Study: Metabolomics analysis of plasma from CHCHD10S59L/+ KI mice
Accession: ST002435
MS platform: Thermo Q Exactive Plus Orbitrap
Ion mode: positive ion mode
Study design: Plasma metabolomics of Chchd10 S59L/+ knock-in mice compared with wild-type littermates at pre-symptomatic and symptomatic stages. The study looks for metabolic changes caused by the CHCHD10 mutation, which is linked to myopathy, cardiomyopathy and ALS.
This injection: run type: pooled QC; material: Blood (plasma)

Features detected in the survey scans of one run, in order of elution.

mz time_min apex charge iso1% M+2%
88.076 2.71 1.4e6 - - -
256.074 2.71 1.0e6 - - -
323.234 2.71 5.7e5 - - -
415.170 2.71 5.1e5 - - -
112.051 2.71 2.0e6 - - -
222.080 2.72 7.5e5 - - -
695.381 2.72 6.6e5 - - -
627.537 2.73 1.1e6 1 46 -
334.168 2.73 9.0e5 - - -
538.282 2.73 7.7e5 - - -
88.076 2.74 1.3e6 - - -
301.177 2.74 1.2e6 1 18 -
226.155 2.74 1.1e6 - - -
240.106 2.75 2.9e6 - - -
231.134 2.75 1.0e6 - - -
223.093 2.75 2.7e6 - - -
500.297 2.75 5.7e5 - - -
61.041 2.76 3.1e6 - - -
88.076 2.76 1.2e6 - - -
141.959 2.77 1.2e6 - - -
238.196 2.77 7.9e5 - - -
258.116 2.77 5.0e5 - - -
561.359 2.77 1.4e6 1 30 -
184.097 2.77 5.1e5 - - -
212.067 2.78 1.0e6 - - -
122.097 2.78 2.6e6 - - -
518.307 2.78 7.5e5 1 38 -
464.263 2.78 4.9e5 - - -
151.031 2.79 7.5e5 - - -
238.003 2.80 1.0e6 - - -
261.145 2.80 9.6e5 - - -
226.144 2.81 2.3e6 - - -
244.166 2.81 6.3e5 - - -
209.103 2.82 1.2e6 - - -
116.071 2.83 3.2e6 - - -
223.053 2.83 3.1e6 1 12 32
122.097 2.83 2.7e6 - - -
88.076 2.83 1.6e6 - - -
179.044 2.83 1.2e6 - - -
163.031 2.83 1.6e6 1 13 34
347.143 2.83 1.2e6 1 28 -
429.186 2.83 7.5e5 - - -
165.103 2.83 5.9e5 - - -
243.079 2.84 3.5e6 - - -
205.042 2.84 3.4e6 1 17 31
222.069 2.84 2.2e6 - - -
225.160 2.84 6.7e5 - - -
153.028 2.84 9.1e5 - - -
462.165 2.84 8.3e5 1 45 36
447.232 2.84 6.8e5 - - -
128.016 2.84 5.6e5 - - -
141.070 2.84 5.1e5 - - -
254.161 2.84 4.8e5 - - -
128.062 2.85 7.3e5 - - -
268.151 2.85 6.4e5 - - -
144.066 2.85 2.4e6 - - -
238.196 2.85 1.1e6 1 17 36
142.078 2.86 8.6e5 - - -
88.076 2.87 1.5e6 - - -
224.066 2.87 7.3e5 - - -
245.075 2.87 2.5e6 - - -
151.031 2.87 2.3e6 - - -
197.055 2.87 2.3e6 1 15 -
244.079 2.87 1.3e6 - - -
115.054 2.87 1.1e6 - - -
258.109 2.87 1.1e6 - - -
74.061 2.87 9.6e5 - - -
138.995 2.87 9.3e5 - - -
196.061 2.87 8.9e5 - - -
160.097 2.87 7.8e5 - - -
178.050 2.87 5.8e5 - - -
117.070 2.87 5.5e5 - - -
190.050 2.88 1.6e6 1 10 -
277.138 2.88 1.1e6 - - -
364.122 2.88 2.0e6 - - -
205.069 2.88 1.0e6 - - -
151.116 2.89 8.6e5 - - -
281.150 2.89 7.6e5 - - -
238.062 2.90 3.3e6 - - -
116.071 2.90 3.2e6 - - -
127.073 2.91 7.2e5 - - -
240.058 2.91 1.0e6 - - -
165.047 2.91 5.8e5 - - -
122.097 2.92 3.0e6 - - -
275.161 2.92 1.7e6 - - -
256.300 2.92 9.7e5 - - -
432.269 2.92 6.0e5 - - -
371.229 2.92 6.0e5 - - -
116.062 2.92 5.4e5 - - -
217.119 2.93 1.8e6 - - -
213.160 2.93 7.0e5 - - -
181.060 2.94 2.1e6 - - -
180.102 2.95 5.2e5 - - -
359.143 2.95 2.4e6 1 22 -
88.076 2.95 1.5e6 - - -
122.097 2.96 2.8e6 - - -
115.054 2.96 1.1e6 - - -
389.258 2.96 8.7e5 - - -
215.159 2.96 1.8e6 - - -
222.086 2.96 1.8e6 - - -
166.042 2.96 1.2e6 - - -
189.047 2.96 1.1e6 - - -
180.066 2.96 9.8e5 - - -
116.062 2.96 6.6e5 - - -
130.061 2.97 6.9e5 - - -
327.192 2.97 5.2e5 - - -
168.039 2.98 5.1e5 - - -
374.180 2.98 8.6e5 - - -
165.010 2.98 8.0e5 - - -
335.144 2.98 6.3e5 - - -
159.970 2.98 5.5e5 - - -
208.134 2.98 4.9e5 - - -
141.959 2.99 1.2e6 - - -
155.126 2.99 8.6e5 - - -
210.058 2.99 8.5e5 - - -
274.188 2.99 2.1e6 1 15 -
197.129 2.99 1.4e6 - - -
331.187 2.99 7.2e5 - - -
304.120 2.99 6.4e5 - - -
118.087 3.00 3.2e6 - - -
238.196 3.00 1.1e6 - - -
61.041 3.00 2.3e6 - - -
152.026 3.00 1.1e6 - - -
242.086 3.00 5.4e5 - - -
86.061 3.01 1.4e6 - - -
188.056 3.01 1.1e6 - - -
137.096 3.01 6.7e5 - - -
221.093 3.02 1.1e6 - - -
284.161 3.02 7.3e5 - - -
303.117 3.02 2.8e6 - - -
242.103 3.02 1.9e6 - - -
136.112 3.03 9.2e5 - - -
116.062 3.03 6.0e5 - - -
182.986 3.04 2.2e6 - - -
106.087 3.04 1.9e6 - - -
203.103 3.04 5.3e5 - - -
115.054 3.05 9.3e5 - - -
86.061 3.05 2.8e6 - - -
238.003 3.05 1.0e6 - - -
240.057 3.06 8.2e5 - - -
118.087 3.06 2.9e6 - - -
61.041 3.06 2.4e6 - - -
116.071 3.07 3.3e6 - - -
88.076 3.08 1.9e6 - - -
527.851 3.08 7.3e5 - - -
236.138 3.08 5.2e5 - - -
202.108 3.08 2.4e6 - - -
84.045 3.09 2.0e6 - - -
312.144 3.09 7.0e5 - - -
224.090 3.10 5.8e5 - - -
271.002 3.10 5.2e5 - - -
209.118 3.10 4.9e5 - - -
156.102 3.11 9.0e5 1 14 -
238.197 3.11 8.9e5 1 18 34
214.119 3.11 1.2e6 1 18 -
361.159 3.11 5.0e5 - - -
116.071 3.12 3.0e6 - - -
150.059 3.12 2.2e6 - - -
367.271 3.12 1.5e6 - - -
312.120 3.12 3.1e6 1 14 -
115.054 3.12 5.3e5 - - -
229.975 3.12 5.1e5 - - -
245.075 3.13 8.8e5 - - -
238.139 3.14 2.0e6 - - -
238.003 3.14 8.1e5 - - -
360.156 3.14 6.0e5 - - -
242.139 3.14 6.5e5 - - -
165.010 3.14 4.9e5 - - -
253.116 3.15 5.2e5 - - -
118.087 3.15 3.0e6 - - -
61.041 3.15 2.2e6 - - -
391.170 3.15 1.2e6 - - -
240.137 3.15 5.0e5 - - -
213.124 3.16 7.4e5 - - -
122.097 3.16 3.2e6 - - -
504.835 3.17 5.7e5 - - -
160.097 3.17 7.2e5 - - -
126.092 3.17 5.0e5 - - -
238.199 3.18 4.9e5 - - -
256.074 3.20 9.4e5 - - -
418.254 3.21 1.6e6 - - -
61.041 3.24 2.0e6 - - -
144.066 3.24 2.5e6 - - -
72.082 3.24 5.0e5 - - -
113.054 3.24 1.2e6 - - -
419.257 3.25 4.8e5 - - -
224.114 3.25 5.1e5 - - -
242.095 3.26 7.4e5 - - -
312.120 3.29 1.9e6 1 16 -
174.055 3.29 5.4e5 - - -
88.076 3.33 2.0e6 - - -
174.077 3.34 2.4e6 1 10 -
432.282 3.34 2.0e6 1 24 -
472.188 3.34 1.1e6 - - -
228.098 3.35 1.8e6 - - -
113.048 3.36 5.1e5 - - -
455.190 3.38 3.3e6 1 22 -
113.054 3.38 1.7e6 - - -
141.959 3.42 9.4e5 - - -
384.116 3.43 7.8e5 - - -
188.092 3.46 7.7e5 - - -
195.077 3.46 9.0e5 1 11 -
141.959 3.48 1.1e6 - - -
149.101 3.50 6.3e5 - - -
140.107 3.50 5.0e5 - - -
271.202 3.50 5.2e5 - - -
157.134 3.50 9.0e5 1 12 -
200.140 3.51 1.3e6 - - -
273.106 3.51 1.0e6 - - -
339.142 3.51 6.3e5 1 17 -
272.150 3.51 6.5e5 - - -
289.140 3.52 6.8e5 1 14 -
238.064 3.53 5.7e5 - - -
132.102 3.56 1.9e6 - - -
300.193 3.56 9.2e5 - - -
448.244 3.56 5.0e5 1 34 -
311.197 3.57 3.0e6 1 17 -
255.098 3.57 2.7e6 - - -
377.154 3.57 1.7e6 - - -
177.103 3.57 5.2e5 - - -
160.076 3.57 3.4e6 - - -
447.252 3.59 3.6e6 - - -
257.095 3.59 8.5e5 - - -
270.155 3.61 5.7e5 1 19 -
253.129 3.62 1.6e6 - - -
83.061 3.62 1.5e6 - - -
155.155 3.62 7.5e5 1 14 -
298.187 3.63 1.2e6 1 15 -
242.114 3.64 7.0e5 1 16 -
355.173 3.65 7.2e5 - - -
114.098 3.65 5.3e5 - - -
114.034 3.65 5.5e5 - - -
243.135 3.66 6.6e5 - - -
114.035 3.66 6.2e5 - - -
330.167 3.67 1.2e6 - - -
116.071 3.68 3.3e6 - - -
86.072 3.69 5.3e5 - - -
289.048 3.69 6.7e5 - - -
115.064 3.70 2.7e6 1 6 -
434.248 3.70 1.7e6 1 35 -
61.041 3.70 1.6e6 - - -
228.129 3.71 9.4e5 - - -
152.107 3.72 6.4e5 - - -
86.072 3.72 5.3e5 - - -
86.072 3.74 4.8e5 - - -
114.079 3.75 1.9e6 - - -
147.077 3.75 5.1e5 - - -
114.034 3.76 6.6e5 - - -
359.143 3.77 2.6e6 - - -
114.099 3.80 5.1e5 - - -
239.176 3.80 2.2e6 - - -
201.984 3.83 3.6e6 - - -
120.012 3.83 6.6e5 - - -
114.056 3.84 7.6e5 - - -
476.308 3.87 1.3e6 - - -
330.178 3.87 5.2e5 1 20 -
360.148 3.87 6.1e5 - - -
199.108 3.90 6.1e5 1 13 -
70.066 3.90 6.5e5 - - -
112.076 3.91 9.2e5 - - -
365.107 3.91 1.2e6 1 16 -
232.130 3.91 6.9e5 - - -
145.050 3.92 5.3e5 - - -
114.092 3.94 5.9e5 - - -
259.174 3.95 5.3e5 - - -
400.117 3.96 1.1e6 - - -
300.291 3.96 6.8e5 - - -
258.171 3.96 3.6e6 - - -
222.098 3.99 6.6e5 - - -
173.093 4.01 6.2e5 - - -
203.103 4.03 1.3e6 1 9 -
432.233 4.03 1.1e6 - - -
184.064 4.04 2.3e6 1 6 5
321.218 4.05 1.3e6 - - -
175.072 4.11 1.4e6 - - -
158.045 4.11 1.1e6 1 8 -
160.061 4.12 6.5e5 - - -
420.233 4.12 7.2e5 1 25 -
86.061 4.14 1.3e6 1 6 -
271.202 4.17 6.1e5 - - -
219.098 4.19 1.0e6 1 9 -
74.097 4.23 1.9e6 - - -
83.061 4.23 1.6e6 - - -
171.077 4.24 8.9e5 - - -
234.145 4.24 6.3e5 1 10 -
172.061 4.25 3.2e6 1 8 -
147.077 4.25 5.4e5 1 12 -
129.066 4.25 5.3e5 - - -
151.116 4.25 7.6e5 - - -
84.045 4.27 1.2e6 1 6 -
252.079 4.27 6.8e5 1 15 30
227.043 4.29 5.4e5 - - -
418.158 4.30 1.9e6 - - -
144.982 4.30 1.2e6 - - -
245.075 4.31 8.1e5 1 9 -
338.169 4.33 1.5e6 1 18 -
316.188 4.33 3.2e6 - - -
414.133 4.33 1.0e6 - - -
365.107 4.33 1.0e6 - - -
430.128 4.33 8.9e5 - - -
175.072 4.34 1.7e6 1 8 -
158.045 4.34 8.0e5 - - -
272.259 4.39 1.4e6 - - -
60.057 4.47 1.0e6 - - -
427.362 4.50 5.2e5 - - -
426.359 4.54 2.0e6 - - -
520.334 4.55 8.9e5 - - -
220.968 4.55 1.2e6 - - -
70.066 4.55 6.6e5 - - -
160.108 4.56 9.4e5 - - -
126.037 4.56 7.7e5 - - -
351.138 4.56 7.3e5 - - -
243.073 4.58 6.4e5 - - -
74.072 4.58 1.1e6 - - -
297.155 4.58 5.2e5 - - -
125.986 4.58 4.8e5 - - -
70.066 4.59 8.6e5 - - -
303.949 4.59 6.7e5 - - -
314.182 4.60 6.1e5 1 20 -
83.061 4.60 1.4e6 - - -
751.098 4.60 7.8e5 1 44 36
70.066 4.61 1.0e6 - - -
60.057 4.61 6.6e5 - - -
61.041 4.61 1.3e6 - - -
167.049 4.62 3.1e6 - - -
127.019 4.62 9.5e5 - - -
429.972 4.62 5.0e5 - - -
626.083 4.63 2.5e6 1 18 23
128.027 4.63 1.5e6 - - -
424.343 4.63 6.5e5 - - -
61.041 4.63 1.3e6 - - -
168.044 4.63 5.6e5 - - -
502.070 4.64 5.9e5 - - -
376.052 4.65 1.9e6 1 8 -
503.062 4.65 6.5e5 - - -
112.087 4.66 7.9e5 - - -
342.140 4.66 1.9e6 1 13 -
126.008 4.67 1.8e6 - - -
74.072 4.67 1.7e6 - - -
253.033 4.67 1.2e6 - - -
150.041 4.67 9.3e5 - - -
126.060 4.67 6.0e5 - - -
127.022 4.68 1.9e6 - - -
61.041 4.68 1.2e6 - - -
757.107 4.69 2.0e6 - - -
74.097 4.69 1.5e6 - - -
383.064 4.69 6.0e5 - - -
569.583 4.69 6.3e5 1 46 -
759.103 4.70 5.9e5 - - -
74.072 4.71 1.6e6 - - -
112.087 4.71 1.3e6 - - -
131.030 4.71 7.9e5 - - -
632.091 4.72 1.4e6 1 28 23
381.060 4.72 7.6e5 - - -
126.060 4.72 6.2e5 - - -
61.041 4.73 1.1e6 - - -
384.056 4.73 1.1e6 - - -
507.075 4.73 1.5e6 1 16 16
444.568 4.73 9.3e5 - - -
447.572 4.73 5.0e5 2 31 -
257.045 4.74 2.3e6 - - -
763.115 4.74 6.2e5 1 38 30
513.084 4.74 5.4e5 - - -
638.099 4.75 5.3e5 - - -
173.057 4.75 3.0e6 - - -
150.041 4.75 1.4e6 - - -
309.080 4.77 1.4e6 1 15 -
61.041 4.77 1.1e6 - - -
60.045 4.78 5.0e5 - - -
388.069 4.78 2.0e6 - - -
118.123 4.78 6.4e5 - - -
70.066 4.79 3.0e6 - - -
179.065 4.79 1.6e6 - - -
263.054 4.79 1.3e6 - - -
349.133 4.79 6.7e5 - - -
137.038 4.79 6.4e5 - - -
156.049 4.81 8.6e5 - - -
112.087 4.81 1.7e6 - - -
303.072 4.81 5.0e5 - - -
374.209 4.82 7.4e5 - - -
394.077 4.82 7.3e5 - - -
178.142 4.84 1.2e6 - - -
375.202 4.84 1.0e6 1 25 -
224.122 4.85 1.6e6 - - -
102.092 4.85 6.5e5 - - -
348.149 4.87 1.3e6 - - -
400.343 4.88 2.1e6 1 28 5
373.205 4.88 3.1e6 - - -
61.041 4.88 1.1e6 - - -
398.328 4.88 7.4e5 - - -
193.163 4.90 2.3e6 - - -
229.101 4.90 5.4e5 - - -
174.149 4.91 1.5e6 - - -
319.151 4.94 9.1e5 1 16 -
311.143 4.94 7.0e5 1 12 -
198.168 4.95 2.2e6 - - -
112.087 4.95 1.1e6 - - -
793.156 4.96 1.1e6 1 40 32
792.155 4.96 5.8e5 - - -
140.082 4.97 6.6e5 - - -
